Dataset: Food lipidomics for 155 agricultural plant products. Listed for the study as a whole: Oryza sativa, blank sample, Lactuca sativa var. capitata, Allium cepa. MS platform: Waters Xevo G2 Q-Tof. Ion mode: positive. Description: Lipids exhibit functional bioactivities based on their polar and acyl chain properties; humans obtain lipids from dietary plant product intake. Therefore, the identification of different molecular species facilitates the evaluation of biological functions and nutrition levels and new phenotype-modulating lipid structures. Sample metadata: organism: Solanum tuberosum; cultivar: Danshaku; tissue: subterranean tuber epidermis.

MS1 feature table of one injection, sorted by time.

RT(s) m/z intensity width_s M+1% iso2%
617 149.927 4.4e2 2 - -
618 934.873 3.5e2 3 - -
618 142.124 3.1e2 1 - -
618 171.133 3.0e2 3 - -
618 824.768 2.6e2 3 - -
618 188.962 9.3e2 5 - -
618 171.151 4.6e2 6 - -
618 338.341 3.9e2 2 - -
618 111.092 2.9e2 1 - -
618 151.124 4.6e2 5 - -
618 714.506 2.5e2 1 - -
619 183.146 5.7e2 2 - -
619 183.151 8.4e2 3 - -
619 139.123 3.7e2 1 - -
619 279.154 3.0e2 2 - -
619 427.373 4.2e2 3 - -
619 1573.458 3.6e2 2 - -
619 158.151 3.4e2 1 - -
619 691.505 2.8e2 2 - -
619 338.349 2.6e2 3 - -
619 158.156 2.6e2 4 - -
620 392.286 5.7e2 4 - -
620 935.863 2.9e2 2 - -
620 129.106 2.6e2 2 - -
620 190.959 9.0e2 6 - -
620 149.024 7.8e2 7 - -
620 156.140 3.3e2 3 - -
621 279.159 3.3e2 2 - -
621 139.125 3.1e2 2 - -
621 960.888 2.6e2 1 - -
621 167.034 6.6e2 4 - -
621 244.210 3.4e2 2 - -
621 796.737 2.7e2 2 - -
621 999.884 5.4e2 2 - -
621 188.948 4.9e2 2 - -
622 139.123 3.9e2 2 - -
622 690.508 2.6e2 4 - -
622 713.500 3.5e2 2 - -
622 958.876 3.0e2 1 - -
622 151.129 4.3e2 3 - -
622 279.156 3.9e2 2 - -
622 436.342 2.4e2 2 - -
623 199.171 9.2e2 1 - -
623 151.117 2.8e2 1 - -
623 427.371 4.6e2 1 - -
623 165.145 2.9e2 2 - -
623 114.091 4.3e2 2 - -
623 207.157 3.4e2 3 - -
624 301.219 3.7e2 3 - -
624 139.119 3.5e2 2 - -
624 137.107 3.1e2 4 - -
624 139.126 8.0e2 2 - -
624 427.382 5.8e2 3 - -
624 111.092 2.8e2 2 - -
624 155.115 2.6e2 4 - -
624 167.037 2.5e2 2 - -
625 128.105 5.1e2 4 - -
625 922.884 3.8e2 5 - -
625 183.155 2.9e2 2 - -
625 169.134 8.8e2 3 - -
626 450.355 2.7e2 3 - -
626 961.900 3.7e2 5 - -
626 714.498 2.6e2 3 65 -
627 170.126 6.7e2 2 - -
627 156.141 3.7e2 2 - -
627 961.881 4.6e2 2 - -
627 167.034 4.5e2 2 - -
627 427.374 4.2e2 2 - -
627 279.162 4.1e2 5 - -
628 949.881 3.4e2 2 - -
628 149.021 5.8e2 2 - -
628 114.090 2.5e2 2 - -
628 155.119 3.3e2 2 - -
628 922.901 3.1e2 3 - -
629 149.934 8.6e2 2 - -
629 427.380 4.9e2 2 - -
629 151.118 2.6e2 2 - -
629 976.889 5.9e2 3 - -
629 301.221 5.3e2 5 - -
629 199.168 3.2e2 6 - -
629 129.104 2.9e2 1 - -
630 171.153 4.4e2 3 - -
630 158.153 2.9e2 4 - -
631 207.163 3.4e2 2 - -
631 151.092 4.9e2 2 - -
631 391.266 4.8e2 2 - -
631 922.868 2.6e2 3 53 -
631 188.961 7.1e2 5 - -
631 142.124 3.6e2 6 - -
631 190.955 8.4e2 2 - -
631 185.116 3.0e2 2 - -
632 171.149 5.5e2 3 - -
632 209.082 3.3e2 1 - -
633 139.122 5.5e2 6 - -
633 427.380 4.8e2 2 - -
633 427.374 4.9e2 3 - -
633 243.023 2.8e2 2 - -
633 279.157 4.1e2 3 - -
633 714.506 3.7e2 3 25 -
634 149.016 4.8e2 2 - -
